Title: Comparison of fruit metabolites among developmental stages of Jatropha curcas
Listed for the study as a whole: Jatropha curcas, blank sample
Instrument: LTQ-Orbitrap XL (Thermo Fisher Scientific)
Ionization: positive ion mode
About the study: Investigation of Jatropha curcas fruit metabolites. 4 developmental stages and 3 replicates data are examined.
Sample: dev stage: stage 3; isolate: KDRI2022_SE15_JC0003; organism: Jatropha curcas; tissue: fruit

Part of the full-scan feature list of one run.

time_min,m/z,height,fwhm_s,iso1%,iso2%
6.17,266.123,6.5e4,11,-,-
6.17,472.166,5.8e4,7,-,-
6.17,289.100,5.4e4,13,-,-
6.17,271.075,5.3e4,12,-,-
6.17,829.283,5.1e4,14,54,-
6.17,160.061,4.9e4,7,-,-
6.17,235.060,4.5e4,12,-,-
6.17,187.097,4.3e4,37,-,-
6.17,691.187,4.0e4,18,-,-
6.17,207.065,3.6e4,9,-,-
6.20,247.081,2.4e5,11,13,-
6.20,384.150,2.2e5,12,16,-
6.20,525.122,1.6e5,11,-,-
6.20,241.071,1.6e5,11,-,-
6.20,115.039,1.5e5,57,-,-
6.20,193.050,1.4e5,11,-,-
6.20,666.246,1.4e5,9,35,-
6.20,205.107,1.3e5,27,-,-
6.20,217.071,1.3e5,12,-,-
6.20,175.108,1.2e5,9,-,-
6.20,229.071,1.1e5,12,-,-
6.20,423.090,1.1e5,12,-,-
6.20,811.272,9.7e4,11,-,-
6.20,211.060,7.6e4,11,-,-
6.20,1008.363,7.4e4,7,-,-
6.20,167.034,5.6e4,16,-,-
6.20,687.175,5.2e4,9,-,-
6.20,370.171,5.1e4,9,-,-
6.20,451.145,4.8e4,9,-,-
6.20,205.071,4.8e4,18,-,-
6.20,990.353,4.6e4,7,-,-
6.20,326.478,4.4e4,12,-,-
6.20,225.076,4.0e4,11,-,-
6.20,323.756,3.6e4,9,-,-
6.20,188.718,3.4e4,82,-,-
6.20,163.054,3.3e4,21,-,-
6.23,684.256,2.5e5,12,29,-
6.23,185.045,2.3e5,11,-,-
6.23,325.127,2.2e5,12,-,-
6.23,325.099,1.9e5,11,-,-
6.23,226.129,1.9e5,20,-,-
6.23,239.076,1.1e5,14,-,-
6.23,281.123,1.1e5,13,-,-
6.23,135.065,1.1e5,16,-,-
6.23,325.084,1.0e5,11,-,-
6.23,186.076,9.5e4,81,-,-
6.23,846.310,9.1e4,9,-,-
6.23,705.186,7.9e4,12,40,-
6.23,828.299,7.5e4,7,-,-
6.23,325.144,6.8e4,12,-,-
6.23,325.150,5.5e4,12,-,-
6.23,113.023,4.5e4,16,-,-
6.23,179.129,4.0e4,16,-,-
6.23,159.077,3.8e4,14,-,-
6.23,271.073,3.3e4,33,-,-
6.23,181.050,3.3e4,12,-,-
6.23,188.739,3.1e4,113,-,-
6.26,164.064,3.3e5,26,-,-
6.26,221.066,1.6e5,16,-,-
6.26,289.086,9.3e4,18,26,-
6.26,885.249,7.4e4,11,-,-
6.26,865.323,5.7e4,26,-,-
6.26,163.064,5.2e4,29,-,-
6.26,155.034,5.1e4,7,-,-
6.26,372.620,4.9e4,12,-,-
6.26,198.093,3.8e4,14,-,-
6.26,168.066,3.7e4,41,-,-
6.26,545.944,3.6e4,27,-,-
6.26,577.462,3.5e4,20,-,-
6.26,401.129,3.1e4,9,-,-
6.28,298.062,3.0e5,11,24,-
6.28,540.613,2.5e5,11,72,-
6.28,380.108,2.3e5,13,37,-
6.28,204.091,1.8e5,11,-,-
6.28,204.092,1.7e5,5,-,-
6.28,192.087,9.5e4,9,-,-
6.28,158.081,6.1e4,7,-,-
6.28,283.086,5.8e4,7,-,-
6.28,205.083,5.6e4,9,-,-
6.28,235.093,5.3e4,14,-,-
6.28,199.267,4.7e4,69,-,-
6.28,204.095,4.4e4,7,-,-
6.28,105.055,3.8e4,7,-,-
6.28,443.098,3.7e4,7,-,-
6.28,180.083,3.5e4,18,-,-
6.28,212.113,3.4e4,29,-,-
6.28,577.515,3.0e4,21,-,-
6.28,577.562,3.0e4,12,-,-
6.32,282.087,3.4e5,13,24,-
6.32,177.062,3.3e5,9,-,-
6.32,363.114,1.5e5,11,-,-
6.32,388.094,1.4e5,11,38,-
6.32,379.089,1.2e5,9,-,-
6.32,818.915,1.1e5,12,-,-
6.32,325.094,1.1e5,5,-,-
6.32,414.046,1.1e5,9,-,-
6.32,204.078,8.6e4,11,-,-
6.32,256.103,8.3e4,13,-,-
6.32,405.099,7.8e4,9,-,-
6.32,461.134,6.5e4,7,-,-
